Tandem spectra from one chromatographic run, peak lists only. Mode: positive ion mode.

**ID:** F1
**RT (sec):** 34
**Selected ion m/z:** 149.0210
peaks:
80.9922 <0.05>
84.9604 <0.07>
89.0605 <0.07>
105.9617 <0.06>
121.0292 <0.06>
124.9807 <0.08>
126.0212 <0.06>
126.9732 <0.06>
130.0861 <0.06>
130.9896 <0.08>
132.0024 <0.13>
137.9946 <0.09>
140.9542 <0.11>
149.0236 <1.00>
$$$$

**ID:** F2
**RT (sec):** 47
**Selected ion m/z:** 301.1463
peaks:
95.0871 <0.62>
95.9161 <0.73>
133.0965 <0.76>
149.1375 <0.65>
159.1156 <0.81>
161.1354 <0.51>
171.1034 <0.73>
173.1335 <0.92>
178.1154 <0.59>
180.9940 <0.76>
208.8936 <0.70>
240.0807 <0.59>
243.0640 <0.59>
249.1010 <0.65>
257.0460 <0.59>
279.1157 <0.76>
283.1672 <0.62>
283.2015 <1.00>
290.0307 <0.46>
299.0887 <0.49>
299.2201 <0.65>
$$$$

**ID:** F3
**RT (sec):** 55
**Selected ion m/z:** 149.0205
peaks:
105.0331 <0.14>
121.0301 <0.17>
126.0397 <0.07>
132.0052 <0.20>
149.0242 <1.00>
$$$$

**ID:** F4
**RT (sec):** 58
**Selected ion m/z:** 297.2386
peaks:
97.0960 <0.11>
98.9837 <0.07>
109.1044 <0.08>
117.0982 <0.14>
121.0984 <0.09>
133.0667 <0.09>
133.1019 <0.09>
135.1167 <0.13>
153.0655 <0.09>
221.2238 <0.10>
239.2333 <0.08>
261.1607 <0.05>
261.9892 <0.13>
267.0010 <0.10>
275.2412 <0.05>
279.2716 <0.07>
280.8632 <0.07>
297.2383 <1.00>
$$$$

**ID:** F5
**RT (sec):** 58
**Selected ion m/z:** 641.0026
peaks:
124.0865 <0.59>
147.0820 <0.78>
284.9587 <0.54>
297.2375 <0.78>
309.2716 <0.39>
310.1134 <0.44>
319.0014 <0.39>
373.2257 <0.46>
401.2340 <1.00>
404.9601 <0.73>
435.8254 <0.61>
447.9115 <0.63>
465.0755 <0.46>
557.9865 <0.44>
564.5086 <0.78>
591.7402 <0.73>
602.0151 <0.68>
641.0050 <0.93>
$$$$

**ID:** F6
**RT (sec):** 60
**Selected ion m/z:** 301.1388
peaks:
89.0608 <0.27>
141.1286 <0.07>
183.0767 <0.10>
186.0684 <0.08>
247.0817 <0.08>
256.9411 <0.07>
258.2528 <0.10>
278.9269 <0.12>
283.1931 <0.13>
285.2415 <0.06>
296.9970 <0.10>
299.1601 <0.06>
299.2485 <0.07>
301.1407 <1.00>
$$$$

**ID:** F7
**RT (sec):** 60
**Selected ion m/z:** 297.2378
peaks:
81.0693 <0.08>
97.1009 <0.12>
147.1134 <0.06>
156.0995 <0.08>
169.0663 <0.06>
180.0837 <0.07>
214.1681 <0.05>
217.8884 <0.08>
235.2013 <0.05>
237.1102 <0.05>
247.0844 <0.11>
257.2534 <0.07>
263.8539 <0.06>
269.9339 <0.07>
273.1551 <0.04>
276.0279 <0.04>
297.2394 <1.00>
$$$$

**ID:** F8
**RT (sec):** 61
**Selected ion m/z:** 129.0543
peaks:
84.0816 <0.56>
97.0068 <0.53>
110.9155 <0.53>
120.0219 <0.40>
129.0564 <1.00>
$$$$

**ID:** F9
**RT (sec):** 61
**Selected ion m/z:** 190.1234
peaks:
97.9900 <0.07>
101.0587 <0.10>
107.0895 <0.09>
131.8959 <0.09>
134.0621 <0.18>
134.9776 <0.07>
135.1155 <0.05>
137.9874 <0.14>
150.9654 <0.07>
163.0237 <0.11>
164.9003 <0.07>
166.9822 <0.09>
170.1008 <0.10>
171.1309 <0.08>
190.1244 <1.00>
$$$$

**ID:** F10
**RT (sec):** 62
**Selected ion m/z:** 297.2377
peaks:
79.0555 <0.06>
111.1100 <0.06>
123.0811 <0.07>
130.1675 <0.13>
155.0854 <0.10>
191.1774 <0.09>
197.1343 <0.06>
250.9307 <0.08>
252.0741 <0.09>
254.9081 <0.08>
257.2455 <0.06>
258.0564 <0.06>
263.1927 <0.09>
266.9987 <0.06>
273.9610 <0.07>
274.0911 <0.06>
279.1768 <0.06>
279.2283 <0.06>
280.2389 <0.06>
295.2305 <0.05>
295.2904 <0.07>
297.2396 <1.00>
$$$$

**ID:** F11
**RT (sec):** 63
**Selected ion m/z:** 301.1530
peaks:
140.1451 <0.56>
173.1148 <0.60>
201.1700 <0.91>
241.1095 <0.91>
258.2591 <1.00>
265.2587 <0.40>
282.1187 <0.74>
283.0502 <0.37>
283.1664 <0.51>
283.2621 <0.60>
299.1742 <0.37>
299.2631 <0.91>
$$$$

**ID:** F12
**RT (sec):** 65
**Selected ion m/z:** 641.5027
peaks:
293.0068 <0.29>
328.8374 <0.36>
330.9006 <0.34>
338.8741 <0.45>
339.2101 <0.45>
357.2197 <0.46>
393.9750 <0.46>
396.9500 <0.34>
508.9509 <0.32>
525.5041 <0.84>
527.1432 <0.46>
545.7972 <0.32>
562.0188 <0.32>
579.0040 <0.30>
580.8217 <0.43>
582.0161 <0.38>
584.0092 <0.39>
601.9765 <0.34>
602.0229 <1.00>
611.2349 <0.36>
622.0215 <0.38>
626.1575 <0.32>
$$$$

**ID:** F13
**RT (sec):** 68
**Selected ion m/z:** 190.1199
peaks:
83.0882 <0.81>
93.0695 <0.65>
95.0842 <0.58>
135.1167 <0.48>
143.9928 <0.56>
166.9819 <0.65>
169.0303 <0.33>
179.9935 <1.00>
184.1247 <0.67>
187.0536 <0.33>
$$$$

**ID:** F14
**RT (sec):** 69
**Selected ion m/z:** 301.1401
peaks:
81.0695 <0.07>
111.1160 <0.07>
135.1101 <0.06>
137.1326 <0.06>
141.0888 <0.05>
144.0085 <0.06>
165.0382 <0.06>
203.9740 <0.07>
245.0825 <0.15>
255.1005 <0.06>
256.2241 <0.05>
276.9014 <0.04>
282.1209 <0.06>
283.1839 <0.06>
299.1685 <0.08>
299.2200 <0.07>
301.1427 <1.00>
$$$$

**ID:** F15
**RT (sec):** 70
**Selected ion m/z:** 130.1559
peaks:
78.9986 <0.05>
89.9695 <0.04>
130.1586 <1.00>
$$$$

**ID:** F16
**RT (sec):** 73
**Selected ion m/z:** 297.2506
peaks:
103.0739 <0.70>
109.0971 <0.67>
117.0661 <0.79>
131.0912 <0.60>
155.9714 <0.67>
157.1058 <0.70>
176.9164 <0.54>
196.1808 <0.81>
207.1688 <0.51>
217.1329 <0.67>
220.0531 <0.60>
231.0411 <0.54>
231.2072 <0.56>
238.0270 <0.47>
242.8813 <0.60>
247.2345 <0.74>
253.1647 <0.49>
272.9065 <0.67>
280.2411 <0.49>
283.0270 <0.72>
295.2073 <1.00>
295.3125 <0.95>
$$$$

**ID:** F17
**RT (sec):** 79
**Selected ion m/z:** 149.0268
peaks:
87.0446 <0.09>
104.0094 <0.07>
104.0265 <0.07>
121.0319 <0.06>
130.0874 <0.05>
132.0033 <0.12>
149.0240 <1.00>
$$$$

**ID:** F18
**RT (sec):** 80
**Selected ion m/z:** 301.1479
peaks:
89.0592 <0.57>
133.1078 <0.57>
140.1363 <0.69>
163.1097 <0.43>
195.9176 <0.76>
229.0176 <0.44>
231.1383 <0.46>
238.2186 <0.44>
241.0803 <0.44>
245.1646 <0.33>
265.0470 <0.33>
270.0783 <0.50>
271.0789 <0.39>
273.0245 <0.33>
283.1718 <1.00>
296.9618 <0.57>
298.9336 <0.46>
299.2368 <0.48>
299.2628 <0.69>
$$$$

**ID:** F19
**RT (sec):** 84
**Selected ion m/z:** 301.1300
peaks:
79.0561 <0.82>
89.0612 <1.00>
109.1012 <0.72>
117.0657 <1.00>
137.1338 <0.82>
140.1460 <0.61>
187.9426 <0.61>
245.2268 <0.72>
257.2031 <0.77>
262.0047 <0.85>
267.0863 <0.56>
273.8449 <0.59>
281.0542 <0.67>
284.2303 <0.49>
299.1522 <0.69>
$$$$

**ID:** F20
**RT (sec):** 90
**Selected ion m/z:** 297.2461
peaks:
79.0197 <0.34>
97.1027 <0.54>
109.0999 <1.00>
167.9330 <0.34>
175.1175 <0.69>
183.1338 <0.46>
187.1536 <0.36>
204.8984 <0.69>
205.2038 <0.51>
211.0792 <0.39>
214.0316 <0.39>
239.1742 <0.33>
247.0836 <0.49>
274.9999 <0.30>
281.0483 <0.36>
292.8477 <0.28>
292.9174 <0.38>
295.1525 <0.34>
$$$$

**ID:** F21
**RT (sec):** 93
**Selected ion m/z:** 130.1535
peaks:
83.0462 <0.58>
86.0974 <0.58>
87.0389 <0.67>
87.9440 <0.40>
88.9846 <1.00>
116.9311 <0.53>
120.0227 <0.60>
127.0093 <0.67>
$$$$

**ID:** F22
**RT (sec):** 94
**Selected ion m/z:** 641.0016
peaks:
197.0180 <0.70>
221.0437 <0.58>
229.0688 <0.62>
242.9218 <0.65>
250.9383 <0.43>
252.9619 <0.58>
301.1391 <0.45>
337.1774 <0.45>
362.9039 <0.90>
372.9727 <0.48>
386.8239 <0.65>
387.0607 <0.40>
400.1732 <0.43>
415.1847 <0.40>
531.9696 <0.48>
541.3356 <1.00>
602.0126 <0.48>
603.0220 <0.70>
614.7341 <0.43>
621.7894 <0.50>
$$$$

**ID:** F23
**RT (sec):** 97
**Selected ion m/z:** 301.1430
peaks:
97.1015 <0.08>
99.1167 <0.06>
133.0838 <0.04>
133.0970 <0.06>
139.0737 <0.05>
157.9700 <0.05>
160.1189 <0.04>
173.1265 <0.11>
197.1223 <0.08>
201.1621 <0.05>
232.9608 <0.05>
241.0986 <0.04>
242.1034 <0.08>
245.2244 <0.07>
258.1986 <0.04>
264.9041 <0.04>
265.2451 <0.06>
271.0537 <0.05>
273.0099 <0.04>
279.1470 <0.05>
299.1769 <0.04>
301.1440 <1.00>
$$$$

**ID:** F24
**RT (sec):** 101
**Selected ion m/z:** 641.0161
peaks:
189.0392 <0.91>
204.9670 <1.00>
247.0494 <0.67>
247.9350 <0.58>
248.7628 <0.55>
265.9464 <0.70>
289.9495 <0.67>
305.2506 <0.88>
393.0957 <0.76>
396.8064 <0.85>
425.0103 <0.61>
428.4265 <0.79>
446.0762 <0.70>
480.8183 <0.55>
513.0108 <0.55>
514.8234 <0.70>
542.0078 <0.73>
544.3907 <0.58>
604.1891 <0.73>
605.7585 <0.91>
639.2223 <0.58>
641.0089 <0.76>
$$$$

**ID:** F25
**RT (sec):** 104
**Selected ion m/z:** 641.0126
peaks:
311.0182 <0.50>
334.9490 <0.44>
357.2318 <0.35>
366.1200 <0.27>
375.9064 <0.27>
435.8079 <0.27>
453.8471 <0.26>
456.4325 <0.23>
460.9582 <0.24>
505.8591 <0.27>
534.2322 <0.24>
538.0065 <0.26>
548.7291 <0.38>
560.1940 <0.31>
576.4833 <0.27>
582.0109 <0.29>
588.8787 <0.28>
593.7967 <0.60>
602.0164 <1.00>
622.9258 <0.33>
629.7055 <0.27>
633.3361 <0.26>
$$$$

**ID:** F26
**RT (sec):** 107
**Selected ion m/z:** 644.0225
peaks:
197.0371 <0.15>
238.9533 <0.18>
274.9045 <0.17>
311.8853 <0.21>
316.9411 <0.19>
318.9079 <0.18>
331.9474 <0.24>
352.9474 <0.20>
410.1520 <0.20>
436.9749 <0.18>
478.0008 <0.23>
478.7372 <0.17>
503.6781 <0.20>
523.5910 <0.31>
577.9699 <0.16>
601.8767 <0.18>
602.0186 <0.41>
604.0191 <0.17>
627.6767 <0.22>
641.0020 <1.00>
641.4959 <0.23>
642.2186 <0.33>
$$$$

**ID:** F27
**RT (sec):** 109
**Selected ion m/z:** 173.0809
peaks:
84.9571 <0.05>
106.0367 <0.08>
116.0508 <0.09>
131.9252 <0.05>
132.0082 <0.04>
132.0352 <0.07>
133.9270 <0.06>
133.9691 <0.05>
149.9645 <0.08>
154.9657 <0.07>
173.0792 <1.00>
$$$$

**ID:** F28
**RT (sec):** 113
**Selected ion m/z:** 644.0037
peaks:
165.0039 <0.05>
268.0969 <0.03>
276.9168 <0.04>
345.1935 <0.04>
346.0891 <0.03>
352.9968 <0.04>
413.5042 <0.04>
487.8175 <0.04>
518.0096 <0.03>
533.5113 <0.06>
538.0014 <0.03>
551.0311 <0.03>
597.9750 <0.04>
602.0209 <0.12>
619.9393 <0.04>
624.1052 <0.05>
640.9653 <0.04>
641.0028 <0.06>
641.1321 <0.04>
641.4669 <0.04>
642.0124 <0.04>
644.0120 <1.00>
$$$$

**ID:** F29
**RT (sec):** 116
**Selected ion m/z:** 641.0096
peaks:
235.8409 <0.55>
248.9189 <0.57>
292.0049 <0.61>
294.8366 <0.51>
295.1941 <1.00>
311.9489 <0.37>
318.0637 <0.33>
349.2328 <0.47>
353.9709 <0.63>
413.3094 <0.45>
475.9996 <0.51>
518.0172 <0.67>
526.1757 <0.35>
539.9999 <0.39>
545.0056 <0.35>
548.2086 <0.61>
562.0181 <0.61>
594.2104 <0.73>
599.9441 <0.41>
601.1589 <0.59>
602.0077 <0.75>
641.0013 <0.69>
$$$$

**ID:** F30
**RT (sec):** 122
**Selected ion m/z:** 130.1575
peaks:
78.9962 <0.05>
115.5093 <0.10>
130.1576 <1.00>
$$$$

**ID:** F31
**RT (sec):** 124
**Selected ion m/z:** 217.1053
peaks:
153.9305 <0.06>
157.0881 <0.07>
177.0168 <0.05>
188.9809 <0.07>
190.9822 <0.10>
192.9490 <0.08>
194.9450 <0.07>
200.1005 <0.09>
201.1141 <0.10>
205.9382 <0.07>
217.1029 <1.00>
$$$$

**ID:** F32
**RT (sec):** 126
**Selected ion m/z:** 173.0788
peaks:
81.0930 <0.04>
85.0634 <0.06>
114.0961 <0.05>
119.0476 <0.04>
125.9643 <0.05>
132.0045 <0.16>
148.9794 <0.10>
149.9409 <0.25>
150.0131 <0.16>
154.9665 <0.05>
173.0786 <1.00>
$$$$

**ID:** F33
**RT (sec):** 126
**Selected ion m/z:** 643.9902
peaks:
172.1165 <0.46>
189.9554 <0.28>
234.9279 <0.35>
244.8806 <0.29>
248.9235 <0.33>
345.7396 <0.51>
385.0566 <0.60>
430.8851 <0.29>
435.9762 <0.33>
442.7672 <0.32>
478.6825 <0.58>
505.9184 <0.40>
523.0052 <0.37>
530.0633 <0.39>
548.9171 <0.49>
558.0333 <0.43>
568.7650 <0.35>
589.7577 <0.32>
598.8397 <0.33>
602.0094 <0.50>
603.2038 <0.33>
641.0002 <1.00>
$$$$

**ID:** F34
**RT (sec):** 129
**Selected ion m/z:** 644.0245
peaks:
130.8883 <0.19>
133.0526 <0.25>
183.9661 <0.20>
192.9043 <0.19>
192.9867 <0.20>
204.9711 <0.16>
247.9300 <0.15>
296.7997 <0.20>
345.1913 <0.23>
368.9469 <0.15>
373.9551 <0.20>
378.2606 <0.18>
440.8280 <0.28>
473.9292 <0.18>
523.1147 <0.22>
536.0168 <0.20>
553.4819 <0.22>
602.0318 <0.21>
603.0325 <0.20>
640.9987 <1.00>
641.5098 <0.70>
641.9747 <0.24>
$$$$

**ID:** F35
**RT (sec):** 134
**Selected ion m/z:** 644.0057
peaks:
236.8544 <0.04>
247.9075 <0.04>
294.9429 <0.04>
306.1137 <0.06>
309.9493 <0.04>
310.9957 <0.05>
316.8699 <0.04>
423.0007 <0.04>
481.8649 <0.04>
499.1872 <0.05>
518.0048 <0.06>
539.3246 <0.04>
567.3778 <0.04>
578.4108 <0.05>
583.0298 <0.05>
596.3773 <0.06>
602.0188 <0.08>
623.4721 <0.05>
624.8711 <0.06>
641.0004 <0.18>
641.4917 <0.08>
644.0090 <1.00>
$$$$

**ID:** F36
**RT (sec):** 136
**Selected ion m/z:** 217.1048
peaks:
121.0332 <0.14>
121.1059 <0.11>
168.9219 <0.08>
201.0318 <0.06>
217.1064 <1.00>
$$$$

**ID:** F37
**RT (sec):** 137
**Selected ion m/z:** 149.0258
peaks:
121.0267 <0.08>
126.9733 <0.11>
133.9308 <0.05>
139.0219 <0.09>
149.0237 <1.00>
$$$$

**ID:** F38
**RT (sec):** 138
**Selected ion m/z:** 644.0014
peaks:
81.0706 <0.38>
163.0757 <0.20>
242.9301 <0.27>
329.2277 <0.20>
363.0815 <0.20>
381.0992 <0.23>
402.7228 <0.27>
521.9910 <0.22>
529.9756 <0.26>
543.0100 <0.22>
551.1854 <0.18>
564.8987 <0.26>
569.2578 <0.24>
582.0129 <0.53>
583.0245 <0.22>
602.0225 <0.51>
603.0370 <0.21>
609.8248 <0.25>
637.9774 <0.44>
639.9575 <0.20>
641.0057 <1.00>
641.5128 <0.19>
$$$$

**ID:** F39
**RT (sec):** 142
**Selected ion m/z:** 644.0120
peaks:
245.0969 <0.06>
252.9940 <0.04>
267.9328 <0.06>
286.9568 <0.07>
301.2053 <0.05>
312.1902 <0.04>
339.1850 <0.05>
363.1783 <0.04>
365.0802 <0.05>
371.0023 <0.05>
385.9490 <0.06>
393.9529 <0.05>
440.7968 <0.05>
519.9906 <0.04>
538.0150 <0.05>
545.4999 <0.06>
599.8372 <0.05>
602.0336 <0.09>
640.9987 <0.25>
641.5024 <0.04>
642.0107 <0.05>
644.0099 <1.00>
$$$$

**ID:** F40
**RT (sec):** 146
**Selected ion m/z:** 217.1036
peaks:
105.0417 <0.07>
113.9665 <0.07>
133.9206 <0.04>
154.9376 <0.07>
162.9475 <0.06>
167.0245 <0.06>
206.9029 <0.11>
217.1021 <1.00>
$$$$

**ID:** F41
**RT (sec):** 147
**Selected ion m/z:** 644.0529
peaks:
150.0080 <0.39>
167.0832 <0.27>
266.9644 <0.26>
271.0631 <0.27>
274.9346 <0.30>
297.1097 <0.23>
308.1539 <0.23>
321.7575 <0.28>
346.8936 <0.31>
353.7437 <0.27>
358.8748 <0.29>
390.7889 <0.41>
392.9029 <0.34>
396.8403 <0.33>
400.8268 <0.27>
412.9895 <0.27>
432.7789 <0.30>
445.4584 <0.33>
481.9799 <0.26>
602.0224 <0.58>
641.0054 <1.00>
641.5049 <0.27>
$$$$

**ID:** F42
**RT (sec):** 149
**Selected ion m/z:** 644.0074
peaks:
209.9950 <0.05>
236.9251 <0.03>
300.9933 <0.04>
302.1461 <0.04>
303.1841 <0.04>
327.9498 <0.03>
363.2449 <0.03>
365.1473 <0.04>
383.8053 <0.04>
387.2475 <0.04>
394.9659 <0.03>
409.1588 <0.03>
415.9586 <0.03>
481.1013 <0.04>
511.9414 <0.03>
530.1067 <0.04>
582.8966 <0.04>
599.5084 <0.04>
602.0159 <0.08>
608.4733 <0.06>
641.0087 <0.07>
644.0095 <1.00>
$$$$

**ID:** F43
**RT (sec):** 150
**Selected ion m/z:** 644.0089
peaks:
164.9585 <0.08>
235.0904 <0.07>
237.0074 <0.08>
258.9072 <0.06>
289.9387 <0.07>
331.2184 <0.06>
332.9297 <0.07>
348.9903 <0.05>
373.9599 <0.06>
414.2650 <0.05>
461.9231 <0.07>
496.8114 <0.06>
499.9103 <0.05>
520.8565 <0.06>
542.0032 <0.06>
556.5098 <0.06>
639.1388 <0.05>
640.8093 <0.07>
640.9505 <0.07>
641.0077 <0.07>
641.5004 <0.05>
644.0129 <1.00>
$$$$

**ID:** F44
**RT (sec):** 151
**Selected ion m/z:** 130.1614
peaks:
85.0822 <0.05>
88.9297 <0.06>
95.0482 <0.07>
107.9425 <0.08>
117.0216 <0.05>
130.1594 <1.00>
$$$$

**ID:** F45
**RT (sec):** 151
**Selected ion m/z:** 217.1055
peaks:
109.0944 <0.09>
143.9958 <0.09>
176.9325 <0.08>
187.1041 <0.10>
195.0190 <0.05>
215.1204 <0.07>
217.1040 <1.00>
$$$$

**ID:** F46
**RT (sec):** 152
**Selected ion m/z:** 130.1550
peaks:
97.0068 <0.18>
102.0147 <0.06>
113.9599 <0.05>
119.0166 <0.08>
130.1588 <1.00>
$$$$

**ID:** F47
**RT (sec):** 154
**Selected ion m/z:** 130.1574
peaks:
88.9518 <0.10>
103.9963 <0.05>
130.1571 <1.00>
$$$$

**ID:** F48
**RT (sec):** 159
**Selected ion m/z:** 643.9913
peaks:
145.0249 <0.47>
165.9454 <0.63>
194.9205 <0.82>
266.9335 <0.47>
363.2522 <0.58>
383.0377 <0.66>
387.9236 <0.58>
394.9674 <0.53>
463.2322 <0.71>
486.7836 <0.61>
521.1445 <0.66>
526.6278 <0.61>
554.1505 <0.87>
561.9955 <0.47>
568.9034 <0.47>
596.8651 <0.53>
601.1918 <0.55>
602.0274 <0.47>
603.0301 <0.74>
604.0780 <0.58>
613.5447 <1.00>
641.0034 <0.66>
$$$$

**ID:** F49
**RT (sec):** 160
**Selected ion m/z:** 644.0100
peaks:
169.9963 <0.03>
191.9633 <0.04>
205.9653 <0.04>
207.0963 <0.05>
213.0058 <0.05>
248.9800 <0.04>
292.9616 <0.04>
301.1331 <0.05>
313.2086 <0.05>
324.9352 <0.03>
415.4940 <0.04>
431.6546 <0.04>
455.2071 <0.04>
477.9743 <0.05>
520.7549 <0.04>
560.7795 <0.04>
585.2792 <0.06>
602.0309 <0.08>
637.9904 <0.06>
641.0098 <0.14>
641.5182 <0.09>
644.0048 <1.00>
$$$$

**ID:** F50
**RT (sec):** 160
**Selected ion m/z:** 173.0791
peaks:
109.1030 <0.06>
112.9503 <0.07>
122.0197 <0.07>
130.9700 <0.06>
131.9284 <0.05>
145.0668 <0.06>
150.0133 <0.20>
173.0781 <1.00>
$$$$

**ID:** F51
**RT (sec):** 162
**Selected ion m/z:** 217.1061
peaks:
83.0518 <0.10>
119.0017 <0.06>
144.0262 <0.05>
154.0211 <0.09>
154.9918 <0.11>
155.0702 <0.05>
171.0267 <0.05>
187.1482 <0.09>
217.1037 <1.00>
$$$$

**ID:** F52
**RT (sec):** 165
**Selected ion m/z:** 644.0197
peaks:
210.9431 <0.05>
244.9297 <0.04>
249.9315 <0.05>
249.9905 <0.05>
294.1021 <0.07>
349.1926 <0.05>
393.9701 <0.06>
437.9793 <0.07>
451.9191 <0.08>
499.9977 <0.05>
501.9931 <0.09>
510.9586 <0.07>
536.5983 <0.06>
537.9619 <0.09>
566.9140 <0.05>
597.9658 <0.05>
601.7398 <0.07>
602.0266 <0.10>
622.0217 <0.06>
628.1111 <0.06>
640.9968 <0.29>
644.0118 <1.00>
$$$$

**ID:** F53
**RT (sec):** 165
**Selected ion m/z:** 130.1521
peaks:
78.9882 <0.69>
80.9922 <0.62>
84.0790 <0.53>
106.9898 <0.91>
125.0044 <1.00>
$$$$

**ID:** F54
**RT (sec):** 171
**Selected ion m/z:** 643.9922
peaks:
173.0762 <0.36>
228.9089 <0.31>
231.0340 <0.28>
285.9444 <0.28>
300.1502 <0.28>
323.1999 <0.28>
342.8026 <0.35>
345.0532 <0.44>
380.9149 <0.30>
400.0349 <0.31>
493.6009 <0.33>
517.1021 <0.41>
536.0728 <0.39>
566.7367 <0.31>
602.0208 <1.00>
618.2816 <0.25>
618.9863 <0.31>
622.0803 <0.24>
637.9644 <0.24>
639.9705 <0.28>
641.0072 <0.99>
641.5040 <0.36>
$$$$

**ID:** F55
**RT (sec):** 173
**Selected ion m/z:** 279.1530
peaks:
80.9480 <0.07>
91.0563 <0.07>
105.0230 <0.09>
148.9954 <0.09>
149.0233 <1.00>
150.0260 <0.07>
180.9928 <0.09>
219.1080 <0.15>
235.0956 <0.09>
235.1794 <0.09>
237.1707 <0.07>
243.2128 <0.05>
256.0672 <0.05>
257.9382 <0.09>
258.0438 <0.11>
262.1208 <0.07>
277.1870 <0.06>
$$$$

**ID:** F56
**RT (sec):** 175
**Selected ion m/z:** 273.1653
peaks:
95.0899 <0.08>
117.0543 <0.06>
118.9424 <0.04>
135.0774 <0.08>
163.1555 <0.08>
176.9959 <0.08>
177.9784 <0.06>
196.9640 <0.05>
220.1329 <0.06>
226.0292 <0.06>
237.1717 <0.06>
238.1841 <0.05>
248.9592 <0.03>
254.2047 <0.05>
255.9740 <0.03>
273.1683 <1.00>
$$$$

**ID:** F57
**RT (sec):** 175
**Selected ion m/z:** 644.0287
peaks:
102.0554 <0.20>
165.0234 <0.17>
188.9694 <0.17>
352.9495 <0.19>
381.9048 <0.26>
393.9543 <0.14>
410.9777 <0.19>
425.7451 <0.41>
435.9921 <0.15>
439.8520 <0.15>
450.9352 <0.25>
474.0404 <0.21>
488.0901 <0.18>
497.9967 <0.18>
503.4838 <0.16>
539.4098 <0.19>
558.0190 <0.17>
591.0755 <0.24>
596.1676 <0.19>
618.7368 <0.16>
640.9960 <1.00>
642.2826 <0.19>
$$$$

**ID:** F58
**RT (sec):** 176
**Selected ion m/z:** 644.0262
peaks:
134.1608 <0.58>
188.0055 <0.34>
188.9636 <0.32>
226.0214 <0.38>
258.0958 <0.59>
275.1142 <0.33>
295.0605 <0.33>
435.9797 <0.34>
436.9578 <0.36>
453.9911 <0.42>
504.1469 <0.40>
507.4289 <0.49>
536.5474 <0.45>
547.0640 <0.36>
568.3354 <0.48>
586.7826 <0.33>
602.0078 <0.56>
605.1393 <0.34>
610.9756 <0.37>
641.0117 <1.00>
641.4671 <0.47>
641.9787 <0.34>
$$$$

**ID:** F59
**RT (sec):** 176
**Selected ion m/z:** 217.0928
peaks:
80.9488 <0.95>
89.0611 <0.57>
95.1012 <1.00>
176.0288 <0.43>
194.9362 <0.54>
197.9588 <0.62>
$$$$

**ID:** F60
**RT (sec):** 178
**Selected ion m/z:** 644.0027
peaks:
155.1048 <0.41>
254.9280 <0.40>
265.1794 <0.60>
371.9691 <0.36>
395.0056 <0.41>
405.4440 <0.36>
417.5118 <0.53>
429.1211 <0.36>
439.8782 <0.41>
482.2043 <0.43>
495.9930 <0.52>
508.1262 <0.45>
510.5181 <0.47>
510.8538 <0.48>
582.0118 <0.69>
593.6884 <0.45>
594.2869 <0.41>
602.0153 <0.62>
603.0289 <0.36>
621.9970 <0.36>
640.9904 <0.86>
641.5013 <1.00>
$$$$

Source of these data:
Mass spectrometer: maXis
Study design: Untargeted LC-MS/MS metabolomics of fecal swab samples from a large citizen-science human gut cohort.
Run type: blank
Title: AmericanGut3K dataset
Keywords: Fecal
